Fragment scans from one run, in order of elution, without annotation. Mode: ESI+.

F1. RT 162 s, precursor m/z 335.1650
303.137  100
335.165  87
304.145  15
181.046  8
333.148  8
177.055  7
120.080  5
139.076  5

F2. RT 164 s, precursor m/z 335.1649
335.165  100
303.139  62
333.149  8
177.051  5
304.143  5
218.078  4
181.047  4
140.076  3
139.074  3
149.057  3
215.085  3

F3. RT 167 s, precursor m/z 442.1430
295.092  100
296.095  21
176.054  20
120.043  10
313.102  9

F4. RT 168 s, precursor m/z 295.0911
176.055  100
120.044  25
295.089  18
108.055  17
177.060  11
176.020  6
106.038  5
148.048  5
124.049  5
193.022  5
151.041  4
195.119  4

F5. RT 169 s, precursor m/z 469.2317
467.205  100
305.154  76
283.173  19
133.086  13
306.160  12
287.147  8
177.109  6
89.059  6
213.123  5
407.182  4

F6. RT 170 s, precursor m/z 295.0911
176.055  100
120.044  34
295.093  17
108.056  13
106.039  12
177.060  10
148.063  8
183.073  6
121.059  4
184.013  4

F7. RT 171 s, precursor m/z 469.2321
467.205  100
305.154  73
306.159  11
407.185  7
133.084  7
283.172  6

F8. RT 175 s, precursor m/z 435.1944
109.004  100
153.029  35
305.155  33
133.086  33
124.998  16
135.018  14
179.047  13
177.110  12
197.060  11
154.032  11
89.061  10
87.046  8
134.057  6
433.168  6
225.075  5
417.184  5

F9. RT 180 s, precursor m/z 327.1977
89.059  100
133.085  68
177.111  14
90.064  5

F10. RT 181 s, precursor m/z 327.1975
89.059  100
133.084  64
177.110  11
90.062  4
87.044  4

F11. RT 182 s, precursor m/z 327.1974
89.059  100
133.084  54
177.110  11
90.063  4

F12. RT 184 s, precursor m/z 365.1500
365.150  100
347.160  21
233.066  19
277.092  16
251.075  15
207.050  15
193.066  13
363.152  12
321.122  11
189.043  10
183.071  7
225.071  6
163.025  6
305.150  6
218.078  6
111.043  5
156.068  5

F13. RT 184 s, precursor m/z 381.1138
249.038  100
292.056  65
337.090  56
222.015  48
293.063  41
205.012  40
381.115  34
248.032  33
307.080  32
219.029  20
178.999  20
223.021  16
192.006  15
204.006  14
338.095  10
250.042  10
263.055  8
173.996  8
294.067  7
193.012  6
275.053  6
143.985  5
308.084  5
262.045  5
196.001  4
176.983  4
183.075  4

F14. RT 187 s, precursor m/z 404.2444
87.044  100
133.085  34
89.058  28
391.189  27
131.068  26
113.058  18
175.095  17
219.118  10
177.111  8
157.079  6
201.110  5
351.201  5
139.072  5
88.049  4
176.101  4

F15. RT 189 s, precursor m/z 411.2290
391.189  100
409.199  93
368.224  24
392.193  18
369.226  5

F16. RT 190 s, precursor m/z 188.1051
145.087  100
188.105  37
173.081  17
146.090  9
144.078  7

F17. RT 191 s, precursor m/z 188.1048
145.087  100
188.105  32
173.081  16
146.090  9
144.079  7

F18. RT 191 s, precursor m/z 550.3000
133.084  100
371.222  99
177.110  52
393.204  48
89.059  37
372.225  20
127.038  19
145.045  11
327.197  10
221.137  9
283.171  7
134.088  7
163.059  5

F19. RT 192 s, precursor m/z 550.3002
133.084  100
371.223  95
177.110  47
393.205  43
89.059  41
372.226  19
127.037  17
327.197  10
221.136  10
145.047  10
134.089  8
283.171  7
178.113  6
239.146  5

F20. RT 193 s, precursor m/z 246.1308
202.105  100
142.084  61
124.075  40
184.095  24
98.022  21
203.108  9
144.099  8
116.034  8
95.047  8
113.058  8
172.093  6
70.030  4

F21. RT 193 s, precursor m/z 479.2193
349.179  100
133.085  21
327.197  19
350.185  15
476.276  14
89.059  13
133.050  12
477.194  12
177.107  10
109.004  9
124.996  8
268.110  7
237.068  7
115.037  6
328.203  6
169.024  4
145.044  4

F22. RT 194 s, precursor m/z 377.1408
243.085  100
377.141  40
244.087  14
172.085  14
216.074  9
359.130  5
200.079  5

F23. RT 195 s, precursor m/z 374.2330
243.084  100
172.085  15
216.074  11
244.087  8
200.079  5
359.130  5

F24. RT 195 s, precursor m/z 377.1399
243.084  100
377.140  34
172.084  16
244.087  14
216.073  11
200.079  6
359.130  5
198.063  4

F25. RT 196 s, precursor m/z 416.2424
133.084  100
87.043  51
89.059  44
371.222  38
177.110  33
131.068  20
283.169  15
217.103  12
99.043  11
324.197  8
218.113  8
113.054  7
245.096  7
175.092  6
246.110  5
151.087  5
372.226  5
134.087  5
122.069  5
219.123  5
265.162  4
177.074  4

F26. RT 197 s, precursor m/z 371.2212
89.059  100
133.084  87
177.109  22
134.087  5
90.062  4

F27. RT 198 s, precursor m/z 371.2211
89.059  100
133.084  68
177.109  13
90.062  5
134.087  5
87.043  4

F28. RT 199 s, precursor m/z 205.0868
163.026  100
161.062  59
139.048  57
181.035  57
119.000  54
145.015  47
183.074  37
100.990  36
126.041  29
189.040  28
137.010  27
148.055  20
135.047  18
205.084  13
143.000  11
179.020  11
113.034  9
56.966  9
117.033  8
161.005  7
91.022  6
133.013  5
98.974  4
164.027  4
151.027  4

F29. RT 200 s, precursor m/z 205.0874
163.025  100
181.035  53
161.063  51
145.015  49
139.049  44
118.999  42
126.041  32
100.990  31
189.041  30
137.010  26
148.056  25
183.074  19
113.034  13
161.008  11
100.027  11
205.087  7
86.095  7
135.047  7
56.967  6
117.037  5
124.990  5
143.001  5
98.974  5
179.020  5
151.024  4
155.021  4

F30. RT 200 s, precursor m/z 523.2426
109.003  100
153.028  65
133.084  34
89.058  25
425.139  21
213.072  17
179.045  14
135.018  11
177.109  10
523.243  9
241.078  9
248.144  7
409.168  6
459.273  6
337.092  6
197.050  6
154.032  6
134.087  5
377.144  5
371.216  5
327.195  5
293.060  5
202.104  4
243.084  4
87.041  4

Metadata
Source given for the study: food metagenome
Acquired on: maXis
Extract: ethanol
Method: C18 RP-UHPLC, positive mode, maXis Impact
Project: GFOP - Food - Plate8 normalLQ
Keywords: Global FoodOmics, GFOP, food, beverage, liquid, metabolome
